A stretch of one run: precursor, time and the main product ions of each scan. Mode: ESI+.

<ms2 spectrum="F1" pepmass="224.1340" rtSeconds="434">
<masses>79.055 96.078 96.083 97.067 97.973 106.068 124.076 142.088 209.121</masses>
<heights>7 4 13 9 8 10 100 22 6</heights>
</ms2>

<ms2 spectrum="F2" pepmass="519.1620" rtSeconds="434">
<masses>112.115 149.025 207.064 229.048 323.148 323.164 345.130 403.098 447.298 461.157</masses>
<heights>28 20 22 20 42 28 16 19 100 17</heights>
</ms2>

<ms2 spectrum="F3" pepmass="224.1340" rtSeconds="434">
<masses>79.054 96.081 97.064 97.073 106.074 124.075 124.083 142.085 181.180 195.116</masses>
<heights>12 18 25 17 13 100 14 28 11 17</heights>
</ms2>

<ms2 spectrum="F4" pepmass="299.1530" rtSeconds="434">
<masses>135.084 149.127 172.081 203.111 211.152 218.091 239.172 239.839 242.191 284.112</masses>
<heights>60 90 77 91 67 90 69 86 74 100</heights>
</ms2>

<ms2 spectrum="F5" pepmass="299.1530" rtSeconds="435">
<masses>135.084 145.062 161.122 172.111 188.158 189.057 199.139 217.167 218.197 282.226</masses>
<heights>100 30 43 29 29 44 30 42 38 47</heights>
</ms2>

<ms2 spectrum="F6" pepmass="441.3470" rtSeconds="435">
<masses>109.103 121.100 133.102 135.119 149.132 177.166 189.164 203.183 229.198 423.361</masses>
<heights>84 77 65 98 59 58 58 74 73 100</heights>
</ms2>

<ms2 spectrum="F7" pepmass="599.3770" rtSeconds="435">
<masses>109.101 163.148 175.148 189.165 203.180 215.180 247.207 405.354 423.365 581.386</masses>
<heights>32 37 44 43 72 39 30 40 100 62</heights>
</ms2>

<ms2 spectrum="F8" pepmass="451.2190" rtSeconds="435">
<masses>141.066 159.077 181.050 195.062 209.118 237.112 238.118 281.100 293.178 367.131</masses>
<heights>58 31 9 14 43 100 10 44 12 12</heights>
</ms2>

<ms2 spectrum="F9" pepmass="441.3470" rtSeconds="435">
<masses>95.084 121.102 133.101 135.118 177.165 201.166 203.181 229.194 423.357 423.374</masses>
<heights>70 89 60 96 59 67 96 58 100 87</heights>
</ms2>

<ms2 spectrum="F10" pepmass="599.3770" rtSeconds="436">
<masses>121.101 175.147 189.166 203.180 229.199 299.127 300.132 405.353 423.362 581.385</masses>
<heights>42 40 43 52 73 54 81 100 92 91</heights>
</ms2>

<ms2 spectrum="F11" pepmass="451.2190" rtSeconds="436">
<masses>141.067 159.076 195.061 209.111 209.120 237.114 238.116 281.099 367.134 367.149</masses>
<heights>38 24 17 11 38 100 12 53 21 12</heights>
</ms2>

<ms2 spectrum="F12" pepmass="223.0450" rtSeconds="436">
<masses>77.038 103.056 121.029 129.032 129.043 165.073 167.085 177.075 178.079 179.082</masses>
<heights>13 35 100 43 16 16 33 19 63 15</heights>
</ms2>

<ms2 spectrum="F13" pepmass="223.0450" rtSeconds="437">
<masses>77.038 97.969 103.057 121.028 129.033 129.043 165.074 167.085 178.079 209.121</masses>
<heights>17 21 33 100 28 16 14 20 32 12</heights>
</ms2>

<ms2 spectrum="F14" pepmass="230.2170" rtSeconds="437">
<masses>57.074 58.066 127.059 143.086 175.048 189.067 202.079 212.239 213.237 215.091</masses>
<heights>7 100 7 10 7 7 6 53 7 8</heights>
</ms2>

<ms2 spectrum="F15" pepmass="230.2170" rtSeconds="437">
<masses>58.065 58.071 62.060 119.091 143.087 202.073 212.234 212.246 213.246 217.100</masses>
<heights>100 17 9 9 10 11 20 20 14 13</heights>
</ms2>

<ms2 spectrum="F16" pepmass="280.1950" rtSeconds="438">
<masses>83.086 93.070 96.084 98.100 107.085 135.117 135.124 152.144 154.066 202.050</masses>
<heights>8 14 6 6 25 16 7 100 7 17</heights>
</ms2>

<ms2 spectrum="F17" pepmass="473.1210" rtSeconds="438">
<masses>89.060 149.024 193.050 194.055 237.079</masses>
<heights>6 100 82 6 24</heights>
</ms2>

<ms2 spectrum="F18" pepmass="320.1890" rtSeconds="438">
<masses>123.084 149.094 221.096 238.149 238.161 239.181 245.127 263.163 279.191 320.185</masses>
<heights>34 52 36 41 37 100 35 30 93 32</heights>
</ms2>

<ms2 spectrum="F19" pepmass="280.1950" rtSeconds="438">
<masses>83.088 93.071 97.067 107.086 135.116 135.124 152.112 152.144 180.137 202.051</masses>
<heights>12 11 8 22 18 11 14 100 12 19</heights>
</ms2>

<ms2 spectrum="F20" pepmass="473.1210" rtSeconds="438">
<masses>149.025 150.029 193.050 193.063 194.052 237.079 281.102 391.239</masses>
<heights>100 5 93 12 12 24 6 8</heights>
</ms2>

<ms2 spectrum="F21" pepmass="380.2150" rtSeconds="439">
<masses>112.113 127.076 154.087 178.123 218.155 236.165 262.144 304.190 344.222 362.233</masses>
<heights>22 49 14 94 65 100 21 39 37 28</heights>
</ms2>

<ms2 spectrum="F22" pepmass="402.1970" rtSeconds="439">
<masses>121.029 149.023 207.065 213.090 258.151 259.099 276.158 277.163 384.215 385.216</masses>
<heights>73 6 6 7 6 19 100 11 28 5</heights>
</ms2>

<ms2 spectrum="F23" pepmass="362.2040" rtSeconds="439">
<masses>112.110 112.118 127.076 136.077 154.088 178.123 218.156 236.165 262.142 304.193</masses>
<heights>10 15 50 10 17 100 14 44 17 17</heights>
</ms2>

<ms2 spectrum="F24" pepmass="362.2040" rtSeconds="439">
<masses>112.113 127.076 136.078 149.023 154.089 178.123 218.156 236.166 262.143 304.193</masses>
<heights>23 66 17 13 14 100 21 50 14 26</heights>
</ms2>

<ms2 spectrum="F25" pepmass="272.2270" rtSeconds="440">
<masses>57.070 58.065 71.086 104.071 145.065 147.079 174.020 190.084</masses>
<heights>4 28 6 100 8 9 5 5</heights>
</ms2>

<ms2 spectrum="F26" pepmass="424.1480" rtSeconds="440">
<masses>115.051 181.049 209.118 219.105 237.114 299.089 336.196 380.184 381.187 381.206</masses>
<heights>11 8 79 6 71 28 15 100 15 8</heights>
</ms2>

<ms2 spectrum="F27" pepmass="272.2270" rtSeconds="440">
<masses>58.065 71.087 104.071 105.073 147.080</masses>
<heights>32 6 100 4 6</heights>
</ms2>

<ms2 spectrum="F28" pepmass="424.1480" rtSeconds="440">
<masses>115.053 181.055 209.118 219.103 237.114 298.221 299.090 336.201 380.185 381.188</masses>
<heights>25 10 95 7 100 7 41 6 88 10</heights>
</ms2>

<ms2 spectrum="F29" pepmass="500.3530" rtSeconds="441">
<masses>59.051 115.075 117.092 138.093 152.108 175.132 213.112 238.180 252.196 500.359</masses>
<heights>23 11 100 35 93 20 8 14 27 20</heights>
</ms2>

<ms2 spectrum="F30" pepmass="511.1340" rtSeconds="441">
<masses>149.023 207.066 265.107 266.110 453.117</masses>
<heights>10 20 100 10 13</heights>
</ms2>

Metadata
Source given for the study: cover crops
Preparation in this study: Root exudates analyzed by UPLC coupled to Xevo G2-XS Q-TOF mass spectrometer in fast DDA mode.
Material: root exudate
Data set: CoverCrop RootExudates LCMS/MS DDA
